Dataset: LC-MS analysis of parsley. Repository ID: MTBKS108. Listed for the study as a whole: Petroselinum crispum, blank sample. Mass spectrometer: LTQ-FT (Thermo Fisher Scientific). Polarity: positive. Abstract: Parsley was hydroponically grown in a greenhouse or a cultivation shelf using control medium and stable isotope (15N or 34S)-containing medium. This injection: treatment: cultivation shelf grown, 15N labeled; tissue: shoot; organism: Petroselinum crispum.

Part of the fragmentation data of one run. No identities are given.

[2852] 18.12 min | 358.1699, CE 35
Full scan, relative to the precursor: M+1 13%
340.7007 71
339.9335 4
339.3158 5
294.9476 100
294.2577 16
258.8722 34
257.9973 8
208.9225 11
150.0835 3
114.9638 8

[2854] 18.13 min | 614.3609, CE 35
597.2595 6
596.1604 23
549.7303 6
510.7658 18
502.8357 29
444.3517 22
442.8895 17
438.0275 100
406.2074 13
392.0893 10

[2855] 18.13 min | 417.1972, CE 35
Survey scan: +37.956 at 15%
398.9491 100
395.0686 18
371.4556 73
351.0136 24
321.7162 17
313.0471 24
287.1929 18
252.9734 20
236.1825 17
136.9438 22

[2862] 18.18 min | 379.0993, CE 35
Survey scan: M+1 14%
361.3278 100
333.1339 93
325.9912 60
314.9584 31
301.1527 38
291.0584 35
288.8794 34
247.1179 38
230.1367 32
181.1440 33

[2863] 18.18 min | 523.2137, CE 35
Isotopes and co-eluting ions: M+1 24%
315.0001 4
183.0313 100
165.0366 14

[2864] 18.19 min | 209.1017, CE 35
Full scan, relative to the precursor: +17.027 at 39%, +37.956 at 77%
193.0910 6
191.1109 61
181.1155 21
177.0599 7
168.0407 19
167.1696 12
165.0541 6
162.9173 100
149.0111 7
144.9238 13

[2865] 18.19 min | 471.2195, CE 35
453.1235 10
425.0745 100
407.0354 7
382.7662 4
379.1206 10
347.0775 4
335.0349 5
322.9955 23
276.9833 5
267.0833 5

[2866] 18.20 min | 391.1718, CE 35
372.9896 19
303.2725 19
287.1918 34
278.9187 23
260.3173 6
183.0943 100
166.8896 19
165.0242 24
149.0011 64
145.0479 7

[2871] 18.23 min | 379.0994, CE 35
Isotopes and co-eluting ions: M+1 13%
361.0622 100
360.1668 67
356.1613 45
335.0890 48
332.9068 30
312.1461 29
286.9606 26
274.2527 52
197.1969 24
181.0158 36

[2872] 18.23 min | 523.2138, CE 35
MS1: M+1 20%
182.9622 100
164.9982 17

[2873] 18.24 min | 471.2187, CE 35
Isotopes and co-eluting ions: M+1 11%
453.1530 9
425.1425 100
407.2252 9
379.1170 9
335.1592 6
323.0588 40
289.0801 6
277.1234 8
267.1283 8
262.8906 8

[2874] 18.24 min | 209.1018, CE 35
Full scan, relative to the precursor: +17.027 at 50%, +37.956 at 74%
192.9610 7
191.0948 52
180.9995 19
177.0093 6
168.0037 19
166.9814 9
162.9416 100
152.9421 3
148.9632 6
145.0304 9

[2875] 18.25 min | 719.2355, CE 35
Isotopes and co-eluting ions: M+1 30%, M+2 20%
665.2068 25
586.7949 40
559.3537 43
381.0108 26
355.2262 22
321.3490 100

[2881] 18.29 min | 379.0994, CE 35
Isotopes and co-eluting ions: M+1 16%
361.1490 100
333.0315 32
319.0843 27
317.1046 28
303.2568 24
291.1158 44
289.0766 54
263.0225 53
247.0244 79
181.0573 41

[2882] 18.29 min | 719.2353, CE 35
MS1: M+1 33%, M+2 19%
699.4378 30
655.3649 91
653.0091 34
621.1100 18
557.1902 47
510.9651 29
496.9167 100
437.0326 51
394.8685 37
211.8034 53

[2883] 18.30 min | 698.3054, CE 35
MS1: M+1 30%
679.4304 17
677.5544 65
568.5067 33
527.6362 52
510.0334 17
480.6835 72
415.4394 100
364.3818 22

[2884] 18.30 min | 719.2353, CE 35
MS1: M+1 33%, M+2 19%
708.5578 100
702.0547 25
588.1296 18
586.2049 39
557.7963 44

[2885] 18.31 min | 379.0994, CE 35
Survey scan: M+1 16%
363.1552 100
345.0078 27
337.1902 21
336.1074 14
319.1323 24
291.0783 17
275.0012 9
247.0138 11
219.0297 30
200.9186 26

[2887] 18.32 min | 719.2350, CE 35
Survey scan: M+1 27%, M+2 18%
620.7629 83
586.6448 78
553.1146 18
511.4668 25
437.1455 57
429.0724 25
423.2692 39
409.0563 25
396.3271 23
317.2746 100

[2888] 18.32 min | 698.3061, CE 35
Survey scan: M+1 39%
680.4139 41
651.9453 100
644.0103 39
608.1940 35
600.3532 55
564.0074 24
544.7999 41

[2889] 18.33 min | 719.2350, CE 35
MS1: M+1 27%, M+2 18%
702.4332 35
684.2100 51
585.2308 45
540.1944 100
379.7554 14

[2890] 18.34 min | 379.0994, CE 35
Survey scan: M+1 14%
362.9790 100
345.1498 16
336.3188 6
334.0260 5
321.1003 8
319.1849 25
291.0191 5
246.9336 7
219.0241 27
201.0310 25

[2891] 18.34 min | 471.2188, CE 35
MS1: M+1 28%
453.2269 9
425.1073 100
407.0917 7
379.0947 11
367.0581 10
334.9864 10
323.0764 28
277.0694 11
267.2101 15
248.9730 5

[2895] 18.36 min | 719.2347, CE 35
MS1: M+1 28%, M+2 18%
556.8956 100
527.2733 55
519.3539 78
511.3564 75

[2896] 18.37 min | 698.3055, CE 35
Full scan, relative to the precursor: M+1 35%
638.3982 66
563.9763 23
535.7729 42
503.8325 41
490.5247 50
477.7459 52
404.6920 28
395.7922 79
368.7233 68
291.0356 100

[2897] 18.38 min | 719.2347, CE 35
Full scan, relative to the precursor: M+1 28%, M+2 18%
672.0733 100
557.8773 85
538.0739 85
497.2679 16
333.0564 41

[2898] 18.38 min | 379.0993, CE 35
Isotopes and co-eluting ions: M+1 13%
363.1564 100
361.8222 14
345.1044 24
337.1605 12
321.0496 16
319.0558 10
291.0092 22
246.9899 8
219.0010 18
201.0519 15

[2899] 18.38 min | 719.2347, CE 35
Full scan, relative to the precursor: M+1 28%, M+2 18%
703.0665 100
589.3879 24
587.1565 9
529.0958 10
528.2245 24
498.9068 6
490.3090 7
277.1615 27

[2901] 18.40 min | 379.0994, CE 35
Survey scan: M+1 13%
362.2943 21
361.3191 85
336.0243 79
333.1692 42
314.2657 44
313.0172 34
265.1538 26
264.1024 20
248.1680 25
247.0201 100

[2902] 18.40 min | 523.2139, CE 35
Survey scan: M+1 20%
353.7792 4
316.1276 4
184.0886 58
183.0360 100
181.9572 7
166.0410 10
165.1024 14
